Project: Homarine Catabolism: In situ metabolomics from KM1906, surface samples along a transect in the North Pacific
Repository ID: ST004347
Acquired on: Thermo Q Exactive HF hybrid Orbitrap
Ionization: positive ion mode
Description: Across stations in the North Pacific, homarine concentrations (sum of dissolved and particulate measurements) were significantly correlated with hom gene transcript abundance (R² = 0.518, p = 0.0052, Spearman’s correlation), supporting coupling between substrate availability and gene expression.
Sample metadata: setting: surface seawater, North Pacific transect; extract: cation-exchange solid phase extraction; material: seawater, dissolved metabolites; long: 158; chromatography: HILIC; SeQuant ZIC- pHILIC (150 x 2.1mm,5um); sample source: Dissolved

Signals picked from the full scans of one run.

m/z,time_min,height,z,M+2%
187.127,3.17,2.2e4,-,-
169.097,3.17,2.0e4,-,-
425.267,3.17,1.9e4,-,-
186.113,3.17,1.8e4,-,-
137.108,3.18,2.7e4,-,-
171.056,3.20,3.0e4,-,-
183.030,3.20,1.8e4,-,-
156.045,3.21,5.7e4,-,-
159.031,3.21,2.4e4,-,-
140.011,3.21,1.7e4,-,-
198.149,3.21,1.7e4,-,-
240.077,3.21,1.6e4,-,-
139.050,3.23,6.0e4,-,-
113.071,3.23,3.3e4,-,-
160.097,3.23,2.2e4,-,-
198.113,3.23,1.5e4,-,-
174.067,3.24,2.9e4,-,-
162.055,3.24,2.3e4,-,-
262.238,3.24,1.7e4,-,-
411.057,3.26,2.0e4,-,-
253.128,3.26,1.8e4,-,-
356.280,3.28,1.9e4,-,-
104.108,3.28,1.6e4,-,-
156.991,3.29,3.3e4,-,-
71.069,3.29,2.9e4,-,-
460.270,3.29,2.1e4,-,-
141.066,3.29,1.9e4,-,-
172.039,3.29,1.6e4,-,-
186.066,3.31,7.1e4,-,-
148.051,3.31,2.4e4,-,-
270.155,3.31,1.9e4,-,-
133.064,3.31,1.7e4,-,-
151.050,3.32,2.3e4,-,-
259.170,3.32,1.8e4,-,-
208.108,3.32,1.7e4,-,-
84.058,3.34,3.1e4,-,-
136.076,3.34,1.8e4,-,-
311.149,3.34,1.7e4,-,-
275.278,3.34,1.6e4,-,-
533.281,3.35,1.9e4,-,-
408.369,3.37,1.7e4,-,-
155.107,3.39,1.7e4,-,-
227.201,3.40,2.1e4,-,-
166.975,3.40,2.0e4,-,-
174.033,3.40,1.5e4,-,-
153.066,3.42,2.3e4,-,-
185.184,3.42,1.6e4,-,-
183.161,3.43,2.7e4,-,-
384.146,3.43,1.9e4,-,-
141.114,3.45,8.6e4,-,-
100.040,3.47,2.2e4,-,-
242.223,3.47,1.9e4,-,-
188.027,3.48,1.7e4,-,-
175.953,3.50,2.5e4,-,-
422.870,3.50,2.0e4,-,-
663.455,3.50,1.7e4,-,-
164.034,3.51,6.8e4,-,-
130.006,3.51,5.9e4,-,-
214.062,3.51,3.4e4,-,-
278.903,3.51,2.0e4,-,-
186.149,3.51,1.8e4,-,-
213.114,3.51,1.7e4,-,-
218.937,3.51,1.7e4,-,-
88.022,3.51,1.6e4,-,-
150.113,3.53,4.1e4,-,-
126.055,3.53,3.3e4,-,-
114.105,3.53,2.6e4,-,-
173.955,3.53,2.4e4,-,-
357.099,3.53,2.3e4,-,-
482.406,3.53,2.1e4,-,-
153.091,3.53,1.8e4,-,-
113.079,3.53,1.6e4,-,-
318.301,3.53,1.6e4,-,-
78.956,3.54,2.1e4,-,-
456.884,3.54,1.7e4,-,-
213.160,3.54,1.6e4,-,-
132.003,3.56,2.1e4,-,-
170.154,3.56,1.8e4,-,-
246.243,3.56,1.7e4,-,-
362.023,3.56,1.5e4,-,-
236.952,3.57,2.6e4,-,-
84.058,3.57,2.6e4,-,-
133.064,3.57,1.5e4,-,-
302.306,3.61,2.3e4,-,-
253.061,3.62,2.2e4,-,-
270.038,3.62,2.0e4,-,-
350.327,3.62,1.8e4,-,-
181.122,3.62,1.7e4,-,-
138.033,3.64,1.8e4,-,-
334.945,3.64,1.8e4,-,-
366.373,3.65,1.9e4,-,-
318.301,3.67,2.1e4,-,-
253.128,3.67,1.7e4,-,-
186.953,3.67,1.6e4,-,-
371.327,3.67,1.6e4,-,-
152.034,3.70,6.3e4,-,-
127.050,3.70,6.0e4,-,-
84.056,3.70,3.8e4,-,-
185.092,3.70,3.7e4,-,-
162.066,3.70,3.2e4,-,-
